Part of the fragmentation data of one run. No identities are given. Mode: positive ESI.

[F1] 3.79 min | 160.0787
# mass/charge, Rel. Int.
56.9424, 71
72.9370, 128
74.0419, 41
75.0260, 206
90.9474, 16
92.0525, 165
97.9686, 251
101.0595, 16
113.9635, 999
114.0911, 23
114.9651, 23
117.0708, 16
118.0316, 313
127.9790, 84
131.9740, 18
133.0645, 66
136.0423, 57
141.9583, 130

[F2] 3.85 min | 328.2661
# mass/charge, Rel. Int.
75.0260, 999
76.0254, 19
89.0418, 26
93.0366, 71
98.9840, 630
117.0729, 121
208.8831, 21
218.8692, 25
246.8631, 68
286.2190, 105
287.0537, 25
304.2306, 86

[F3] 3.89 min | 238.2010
# mass/charge, Rel. Int.
59.0492, 308
61.0527, 41
63.9761, 40
105.0335, 999
105.1421, 43
146.8326, 46
160.9746, 51
162.9706, 62
163.0753, 676
221.0845, 101

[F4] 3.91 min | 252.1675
# mass/charge, Rel. Int.
59.0492, 249
81.9713, 61
98.9841, 82
101.0595, 64
105.0335, 108
113.9634, 112
118.0321, 135
120.0571, 999
121.0601, 112
149.0231, 799
152.0464, 120
163.0752, 255
188.9714, 67

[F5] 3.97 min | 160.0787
# mass/charge, Rel. Int.
56.9425, 65
72.9371, 132
74.0420, 27
75.0261, 143
90.9476, 17
92.0526, 112
97.9687, 222
101.0597, 17
113.9637, 999
114.0916, 16
114.9653, 27
117.0708, 14
118.0318, 217
127.9793, 73
131.9742, 17
133.0647, 54
136.0425, 39
141.9586, 120

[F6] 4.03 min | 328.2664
# mass/charge, Rel. Int.
75.0260, 999
76.0256, 27
89.0417, 19
93.0365, 91
98.9841, 771
117.0654, 22
117.0726, 154
167.0701, 29
190.8727, 34
190.9577, 18
208.8837, 27
214.8609, 18
218.8674, 32
236.8789, 40
246.8629, 75
264.8724, 24
286.2196, 106
304.2293, 33

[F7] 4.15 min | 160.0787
# mass/charge, Rel. Int.
56.9424, 67
72.9371, 132
74.0420, 35
75.0260, 183
90.9475, 18
92.0525, 145
93.0365, 17
97.9687, 252
101.0596, 15
113.9636, 999
114.0915, 24
114.9649, 28
118.0318, 313
127.9792, 70
131.9740, 18
133.0646, 64
136.0424, 49
141.9585, 115

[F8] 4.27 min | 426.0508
# mass/charge, Rel. Int.
170.7939, 13
205.9659, 20
223.9761, 420
224.9794, 17
237.9560, 97
237.9926, 21
241.9870, 49
246.9921, 999
247.9943, 46
265.0016, 31
270.0683, 15
298.9995, 51
303.8350, 13
316.0028, 70
325.9883, 15
326.9958, 21
343.9969, 107
374.0499, 13

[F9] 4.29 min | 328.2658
# mass/charge, Rel. Int.
62.9373, 12
75.0259, 999
76.0251, 18
79.9947, 15
89.0416, 23
93.0365, 41
98.9840, 587
117.0728, 105
240.8707, 21
242.2284, 19
246.8625, 64
286.2182, 165
304.2296, 78

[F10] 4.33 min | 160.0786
# mass/charge, Rel. Int.
56.9424, 63
72.9370, 125
74.0420, 41
75.0260, 200
90.9475, 14
92.0525, 171
93.0365, 15
97.9686, 204
101.0598, 22
113.9635, 999
114.0913, 20
114.9647, 26
118.0317, 334
127.9791, 76
131.9741, 18
133.0646, 68
136.0423, 61
141.9585, 119

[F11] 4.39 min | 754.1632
# mass/charge, Rel. Int.
93.0334, 43
107.0494, 40
111.0440, 246
123.0438, 264
135.0439, 912
136.0473, 29
139.0388, 999
140.0429, 32
163.0388, 350
199.0756, 27
209.0597, 28
227.0697, 38
245.0799, 260
255.0647, 376
256.0687, 30
273.0748, 132
301.0018, 33
326.9934, 33

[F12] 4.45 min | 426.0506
# mass/charge, Rel. Int.
194.9750, 12
205.9665, 30
210.9691, 13
217.9898, 26
223.9764, 465
233.9733, 28
237.9554, 84
237.9922, 37
241.9866, 37
246.9924, 999
247.9957, 43
265.0031, 13
298.9994, 126
314.9935, 11
316.0026, 50
325.9880, 39
326.9939, 104
343.9967, 130

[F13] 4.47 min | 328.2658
# mass/charge, Rel. Int.
75.0260, 999
89.0415, 34
91.0300, 16
93.0364, 73
98.9840, 546
117.0729, 115
123.0439, 26
126.9906, 18
135.0434, 29
159.0704, 20
163.0396, 21
175.9195, 19
286.2190, 129
304.2300, 29

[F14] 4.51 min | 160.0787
# mass/charge, Rel. Int.
56.9425, 75
72.9370, 128
74.0420, 50
75.0260, 269
92.0525, 199
95.0854, 20
97.9686, 291
101.0597, 29
113.9636, 999
114.0911, 30
114.9657, 24
117.0711, 21
118.0317, 390
127.9791, 66
131.9740, 21
133.0645, 84
136.0422, 69
141.9585, 110

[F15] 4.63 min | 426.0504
# mass/charge, Rel. Int.
205.9665, 35
210.9698, 12
223.9765, 405
224.9801, 20
233.9717, 38
237.9551, 95
237.9919, 18
241.9872, 60
245.1178, 11
246.9922, 999
247.9947, 65
265.0027, 16
299.0005, 90
316.0016, 73
325.9866, 41
326.9944, 51
343.9975, 149
345.0011, 12

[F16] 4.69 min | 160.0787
# mass/charge, Rel. Int.
56.9424, 56
72.9370, 132
74.0420, 41
75.0260, 201
92.0525, 181
93.0365, 18
97.9686, 245
101.0596, 17
113.9635, 999
114.0911, 18
114.9661, 25
117.0720, 15
118.0317, 331
127.9791, 64
131.9740, 15
133.0645, 56
136.0424, 52
141.9584, 132

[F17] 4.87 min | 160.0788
# mass/charge, Rel. Int.
56.9424, 64
72.9370, 128
74.0419, 42
75.0260, 209
90.9475, 19
92.0524, 183
97.9686, 235
101.0594, 19
113.9635, 999
114.0913, 28
114.9653, 25
117.0722, 16
118.0317, 373
119.0317, 16
127.9792, 69
133.0645, 67
136.0421, 72
141.9583, 109

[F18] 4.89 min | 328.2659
# mass/charge, Rel. Int.
75.0260, 999
93.0365, 95
98.9841, 632
117.0729, 123
183.0979, 23
218.8669, 30
246.8644, 40
286.2192, 133
304.2292, 44

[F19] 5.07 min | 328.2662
# mass/charge, Rel. Int.
67.0241, 18
75.0260, 999
89.0417, 28
89.9572, 21
93.0366, 100
98.9841, 622
117.0732, 158
132.1566, 22
218.8667, 36
242.2294, 24
246.8622, 95
286.2208, 84
287.2243, 29
304.2298, 49

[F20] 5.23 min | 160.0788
# mass/charge, Rel. Int.
56.9424, 76
72.9371, 135
74.0419, 38
75.0260, 177
90.9475, 17
92.0525, 134
97.9687, 278
101.0597, 16
113.9636, 999
114.0911, 21
114.9661, 26
117.0698, 17
118.0317, 287
127.9792, 60
131.9740, 22
133.0646, 69
136.0423, 44
141.9585, 127

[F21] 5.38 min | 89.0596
# mass/charge, Rel. Int.
56.9649, 54
61.0286, 999
70.0651, 120
72.0443, 146
89.0595, 36

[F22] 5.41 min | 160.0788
# mass/charge, Rel. Int.
55.9345, 14
56.9425, 72
72.9371, 127
74.0420, 31
75.0260, 192
90.9475, 21
92.0525, 132
97.9687, 227
101.0596, 15
113.9636, 999
114.0912, 17
114.9655, 33
118.0318, 277
127.9791, 72
131.9739, 20
133.0646, 59
136.0425, 53
141.9586, 110

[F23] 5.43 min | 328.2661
# mass/charge, Rel. Int.
75.0260, 999
76.0255, 18
78.0480, 16
89.0415, 71
93.0364, 98
98.9840, 584
117.0725, 165
208.8822, 19
218.8674, 18
233.0381, 19
236.8769, 19
242.2288, 17
246.8618, 88
286.2188, 131
304.2294, 63

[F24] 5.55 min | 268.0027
# mass/charge, Rel. Int.
98.9840, 276
106.9796, 50
163.0753, 100
177.0904, 611
195.1013, 999
254.2188, 54

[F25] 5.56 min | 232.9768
# mass/charge, Rel. Int.
55.0545, 23
69.0698, 35
72.9370, 34
75.0259, 44
83.0488, 25
100.1119, 37
111.0438, 205
139.0391, 29
155.0701, 348
160.9727, 34
171.1672, 27
173.0806, 400
187.0252, 47
194.9403, 42
199.0972, 43
217.1069, 999

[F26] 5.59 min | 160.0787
# mass/charge, Rel. Int.
56.9424, 71
72.9371, 126
74.0420, 33
74.9528, 16
75.0260, 199
90.9475, 19
92.0524, 161
97.9687, 247
113.9635, 999
114.0914, 21
114.9655, 28
117.0713, 15
118.0317, 286
127.9791, 72
131.9740, 21
133.0646, 60
136.0423, 58
141.9584, 126

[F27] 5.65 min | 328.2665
# mass/charge, Rel. Int.
75.0261, 999
89.0415, 39
93.0365, 83
98.9841, 745
117.0729, 156
236.8807, 24
246.8641, 78
264.8710, 29
286.2188, 179
304.2293, 52

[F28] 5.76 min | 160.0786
# mass/charge, Rel. Int.
56.9425, 80
72.9370, 131
74.0419, 37
74.9526, 20
75.0260, 205
90.9475, 20
92.0525, 166
97.9686, 296
101.0596, 20
113.9635, 999
114.0909, 27
114.9648, 28
118.0317, 306
127.9790, 59
131.9743, 23
133.0646, 66
136.0422, 60
141.9585, 139

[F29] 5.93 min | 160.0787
# mass/charge, Rel. Int.
56.9424, 63
72.9370, 124
74.0420, 33
74.9526, 15
75.0260, 185
90.9477, 19
92.0525, 144
93.0366, 16
97.9686, 218
101.0595, 23
113.9636, 999
114.9652, 25
118.0317, 278
127.9791, 70
131.9742, 16
133.0646, 59
136.0423, 47
141.9584, 110

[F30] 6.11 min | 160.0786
# mass/charge, Rel. Int.
56.9425, 71
72.9371, 126
74.0419, 34
74.9526, 15
75.0260, 202
92.0525, 164
93.0366, 16
97.9687, 269
101.0596, 17
113.9636, 999
114.0913, 24
114.9655, 30
118.0317, 311
127.9792, 77
131.9739, 19
133.0646, 67
136.0425, 54
141.9585, 132

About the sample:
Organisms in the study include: Aspergillaceae sp., Meruliaceae sp.
Mass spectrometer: Q Exactive Plus
Study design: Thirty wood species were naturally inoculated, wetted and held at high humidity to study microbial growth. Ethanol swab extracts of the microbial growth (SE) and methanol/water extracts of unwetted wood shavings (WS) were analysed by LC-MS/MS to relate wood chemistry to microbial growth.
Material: unwetted wood shavings
Extract: 50/50 methanol/water
Project: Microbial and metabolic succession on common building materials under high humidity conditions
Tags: metabolomics, built environment, wood
